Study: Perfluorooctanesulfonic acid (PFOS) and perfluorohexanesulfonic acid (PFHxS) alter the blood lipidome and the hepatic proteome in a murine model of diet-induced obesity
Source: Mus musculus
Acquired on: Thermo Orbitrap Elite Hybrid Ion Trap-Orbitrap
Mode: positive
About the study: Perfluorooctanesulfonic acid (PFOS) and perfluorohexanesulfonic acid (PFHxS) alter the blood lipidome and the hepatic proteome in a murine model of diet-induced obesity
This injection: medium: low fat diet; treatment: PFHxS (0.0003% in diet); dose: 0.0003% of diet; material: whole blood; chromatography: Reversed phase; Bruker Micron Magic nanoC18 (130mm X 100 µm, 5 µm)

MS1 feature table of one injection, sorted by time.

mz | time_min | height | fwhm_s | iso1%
605.548 | 45.11 | 7.9e3 | 112 | -
433.046 | 45.11 | 7.8e3 | 21 | -
552.018 | 45.11 | 7.2e3 | 19 | -
753.172 | 45.11 | 6.7e3 | 19 | 59
759.571 | 45.11 | 6.7e3 | 19 | -
744.587 | 45.11 | 6.0e3 | 34 | -
1192.300 | 45.11 | 5.8e3 | 19 | -
1337.341 | 45.11 | 5.7e3 | 27 | -
531.101 | 45.11 | 5.7e3 | 72 | -
1118.281 | 45.11 | 5.6e3 | 23 | -
683.006 | 45.11 | 5.6e3 | 46 | -
433.064 | 45.11 | 5.4e3 | 42 | -
508.084 | 45.11 | 5.3e3 | 19 | -
609.987 | 45.11 | 5.2e3 | 75 | -
429.721 | 45.11 | 5.0e3 | 19 | -
467.372 | 45.11 | 4.9e3 | 48 | -
634.648 | 45.11 | 4.7e3 | 39 | -
802.160 | 45.11 | 4.7e3 | 36 | -
399.326 | 45.11 | 4.6e3 | 71 | -
1077.303 | 45.11 | 4.6e3 | 76 | -
783.571 | 45.11 | 4.5e3 | 35 | -
429.436 | 45.11 | 4.3e3 | 19 | -
429.655 | 45.11 | 4.1e3 | 52 | -
814.630 | 45.11 | 4.0e3 | 40 | -
619.133 | 45.11 | 4.0e3 | 55 | -
478.997 | 45.11 | 4.0e3 | 111 | -
567.049 | 45.11 | 3.9e3 | 32 | -
428.723 | 45.11 | 3.8e3 | 42 | -
367.299 | 45.11 | 3.7e3 | 55 | -
428.695 | 45.11 | 3.7e3 | 44 | -
1300.317 | 45.11 | 3.5e3 | 30 | -
400.005 | 45.11 | 3.5e3 | 85 | -
442.011 | 45.11 | 3.4e3 | 27 | -
735.571 | 45.11 | 3.3e3 | 44 | -
428.532 | 45.11 | 3.1e3 | 48 | -
581.083 | 45.11 | 3.1e3 | 40 | -
419.038 | 45.11 | 3.1e3 | 47 | -
428.541 | 45.11 | 3.1e3 | 66 | -
628.512 | 45.33 | 1.2e4 | 17 | 39
914.192 | 45.33 | 6.1e3 | 148 | -
796.552 | 45.33 | 4.3e3 | 17 | -
1076.302 | 45.40 | 9.5e3 | 75 | -
909.236 | 45.40 | 5.7e3 | 67 | -
429.604 | 45.40 | 2.9e3 | 69 | -
606.551 | 45.40 | 2.8e3 | 40 | -
497.148 | 45.40 | 2.6e3 | 47 | -
1059.292 | 45.40 | 2.3e3 | 34 | -
538.143 | 45.47 | 1.6e4 | 34 | 45
417.039 | 45.47 | 1.6e4 | 38 | -
562.142 | 45.47 | 1.5e4 | 25 | 36
693.115 | 45.47 | 1.4e4 | 76 | -
677.174 | 45.47 | 1.3e4 | 50 | 51
401.021 | 45.47 | 1.2e4 | 69 | -
513.143 | 45.47 | 9.6e3 | 30 | -
1003.283 | 45.47 | 7.8e3 | 61 | -
525.110 | 45.47 | 5.1e3 | 29 | -
443.067 | 45.47 | 4.1e3 | 61 | -
536.164 | 45.47 | 3.4e3 | 61 | -
716.227 | 45.47 | 2.5e3 | 30 | -
834.217 | 45.54 | 3.7e3 | 38 | -
471.135 | 45.54 | 3.6e3 | 69 | -
355.335 | 45.54 | 2.9e3 | 52 | -
429.614 | 45.54 | 2.6e3 | 30 | -
429.567 | 45.61 | 2.6e3 | 26 | -
370.355 | 45.68 | 5.4e3 | 71 | -
839.173 | 45.68 | 3.9e3 | 54 | -
515.412 | 45.68 | 3.1e3 | 34 | -
579.533 | 45.68 | 3.0e3 | 136 | -
428.733 | 45.68 | 2.9e3 | 43 | -
435.085 | 45.68 | 2.8e3 | 94 | -
411.133 | 45.75 | 6.1e3 | 43 | -
573.145 | 45.75 | 4.8e3 | 38 | -
428.556 | 45.75 | 3.1e3 | 111 | -
1137.246 | 45.75 | 2.7e3 | 29 | -
933.180 | 45.75 | 2.1e3 | 38 | -
381.297 | 45.82 | 1.4e4 | 46 | -
913.191 | 45.82 | 8.1e3 | 52 | -
430.388 | 45.82 | 4.3e3 | 63 | -
570.546 | 45.82 | 3.0e3 | 79 | -
529.120 | 45.82 | 2.7e3 | 55 | -
559.516 | 45.82 | 2.5e3 | 27 | -
932.200 | 46.02 | 1.2e4 | 14 | 65
931.201 | 46.02 | 1.2e4 | 27 | -
990.209 | 46.02 | 6.5e3 | 50 | -
1300.316 | 46.02 | 6.1e3 | 14 | -
783.570 | 46.02 | 5.5e3 | 22 | -
429.695 | 46.02 | 5.3e3 | 18 | -
828.192 | 46.02 | 5.2e3 | 35 | -
1230.294 | 46.02 | 4.4e3 | 91 | -
537.394 | 46.02 | 3.9e3 | 39 | -
722.201 | 46.02 | 3.8e3 | 68 | -
606.551 | 46.02 | 3.8e3 | 39 | -
1136.248 | 46.02 | 3.7e3 | 60 | -
719.576 | 46.02 | 3.6e3 | 22 | -
428.453 | 46.02 | 3.4e3 | 34 | -
745.592 | 46.02 | 3.4e3 | 26 | -
732.551 | 46.02 | 3.3e3 | 22 | -
735.570 | 46.02 | 3.0e3 | 22 | -
402.021 | 46.02 | 3.0e3 | 115 | -
428.562 | 46.12 | 4.8e3 | 43 | -
429.682 | 46.12 | 2.8e3 | 31 | -
401.342 | 46.26 | 4.1e3 | 14 | -
429.642 | 46.26 | 3.6e3 | 39 | -
428.391 | 46.33 | 4.7e3 | 32 | -
460.987 | 46.33 | 3.0e3 | 68 | -
1222.341 | 46.40 | 1.3e4 | 54 | -
693.151 | 46.40 | 1.1e4 | 50 | 71
689.196 | 46.40 | 1.0e4 | 50 | -
989.210 | 46.40 | 7.5e3 | 53 | -
552.018 | 46.40 | 7.0e3 | 49 | -
428.518 | 46.40 | 6.6e3 | 49 | -
827.191 | 46.40 | 6.0e3 | 57 | -
354.347 | 46.40 | 5.6e3 | 106 | -
1224.340 | 46.40 | 5.6e3 | 101 | -
429.556 | 46.40 | 5.6e3 | 27 | -
462.948 | 46.40 | 5.6e3 | 97 | -
1099.233 | 46.40 | 5.4e3 | 80 | -
761.200 | 46.40 | 4.7e3 | 29 | -
429.613 | 46.40 | 4.6e3 | 39 | -
632.632 | 46.40 | 4.3e3 | 120 | -
814.629 | 46.40 | 4.2e3 | 47 | -
429.653 | 46.40 | 4.2e3 | 30 | -
476.039 | 46.40 | 4.0e3 | 106 | -
679.172 | 46.40 | 3.9e3 | 37 | -
457.119 | 46.40 | 3.9e3 | 85 | -
1097.233 | 46.40 | 3.8e3 | 39 | -
786.129 | 46.40 | 3.6e3 | 33 | -
450.117 | 46.40 | 3.4e3 | 17 | -
393.298 | 46.46 | 8.0e3 | 20 | -
429.626 | 46.46 | 5.3e3 | 25 | -
519.102 | 46.46 | 5.0e3 | 47 | -
908.256 | 46.46 | 4.8e3 | 41 | -
427.922 | 46.53 | 1.1e4 | 70 | -
780.228 | 46.53 | 3.5e3 | 20 | -
982.254 | 46.59 | 1.1e4 | 50 | -
566.052 | 46.59 | 7.8e3 | 45 | 40
760.199 | 46.59 | 7.7e3 | 59 | -
877.177 | 46.59 | 5.9e3 | 67 | -
715.087 | 46.59 | 5.2e3 | 60 | -
985.254 | 46.59 | 5.1e3 | 106 | -
788.108 | 46.59 | 5.1e3 | 57 | -
1084.379 | 46.59 | 4.6e3 | 97 | -
641.069 | 46.59 | 4.6e3 | 37 | -
1004.283 | 46.59 | 4.5e3 | 33 | -
1301.313 | 46.59 | 4.3e3 | 50 | -
1132.292 | 46.59 | 4.0e3 | 45 | -
517.122 | 46.59 | 3.9e3 | 50 | -
515.412 | 46.59 | 3.8e3 | 29 | -
507.065 | 46.59 | 3.6e3 | 53 | -
688.160 | 46.66 | 8.7e3 | 29 | -
801.159 | 46.66 | 5.2e3 | 45 | -
1098.233 | 46.66 | 4.9e3 | 33 | -
417.040 | 46.73 | 1.6e4 | 21 | -
693.115 | 46.73 | 1.4e4 | 41 | 58
429.585 | 46.73 | 7.8e3 | 74 | -
360.067 | 46.73 | 5.7e3 | 124 | -
726.139 | 46.73 | 5.7e3 | 57 | -
385.347 | 46.73 | 5.6e3 | 53 | -
641.088 | 46.73 | 5.6e3 | 41 | -
565.565 | 46.73 | 5.5e3 | 29 | -
581.121 | 46.73 | 5.3e3 | 37 | -
397.383 | 46.73 | 4.8e3 | 104 | -
637.163 | 46.73 | 4.4e3 | 29 | -
772.077 | 46.73 | 4.4e3 | 43 | -
444.104 | 46.73 | 4.3e3 | 97 | -
385.117 | 46.73 | 4.2e3 | 96 | -
1059.292 | 46.73 | 4.1e3 | 33 | -
404.979 | 46.73 | 3.5e3 | 165 | -
1059.249 | 46.80 | 1.5e4 | 41 | -
397.117 | 46.80 | 7.7e3 | 74 | -
587.161 | 46.80 | 7.2e3 | 45 | -
1062.250 | 46.80 | 6.3e3 | 45 | 74
384.334 | 46.80 | 5.1e3 | 76 | -
765.154 | 46.80 | 5.0e3 | 53 | -
990.210 | 46.80 | 5.0e3 | 37 | -
1135.247 | 46.80 | 4.2e3 | 72 | 85
915.190 | 46.80 | 3.7e3 | 51 | -
571.184 | 46.87 | 7.0e3 | 57 | -
471.135 | 46.87 | 4.2e3 | 50 | -
417.070 | 46.94 | 7.4e3 | 49 | -
383.101 | 46.94 | 5.6e3 | 74 | -
428.537 | 46.94 | 5.1e3 | 29 | -
428.595 | 46.94 | 5.0e3 | 60 | -
429.648 | 46.94 | 4.9e3 | 37 | -
428.606 | 46.94 | 4.6e3 | 29 | -
529.120 | 46.94 | 4.1e3 | 21 | -
428.706 | 46.94 | 3.9e3 | 57 | -
363.250 | 47.01 | 1.1e4 | 20 | -
429.661 | 47.01 | 5.7e3 | 61 | -
429.763 | 47.01 | 4.6e3 | 33 | -
429.475 | 47.08 | 8.1e3 | 20 | -
429.674 | 47.08 | 7.8e3 | 41 | -
428.616 | 47.08 | 6.7e3 | 45 | -
651.573 | 47.08 | 6.3e3 | 24 | -
428.696 | 47.08 | 6.2e3 | 41 | -
428.653 | 47.08 | 6.1e3 | 49 | -
355.335 | 47.08 | 6.1e3 | 74 | -
429.695 | 47.08 | 5.5e3 | 29 | -
354.193 | 47.14 | 6.9e3 | 62 | -
363.022 | 47.21 | 1.2e4 | 65 | -
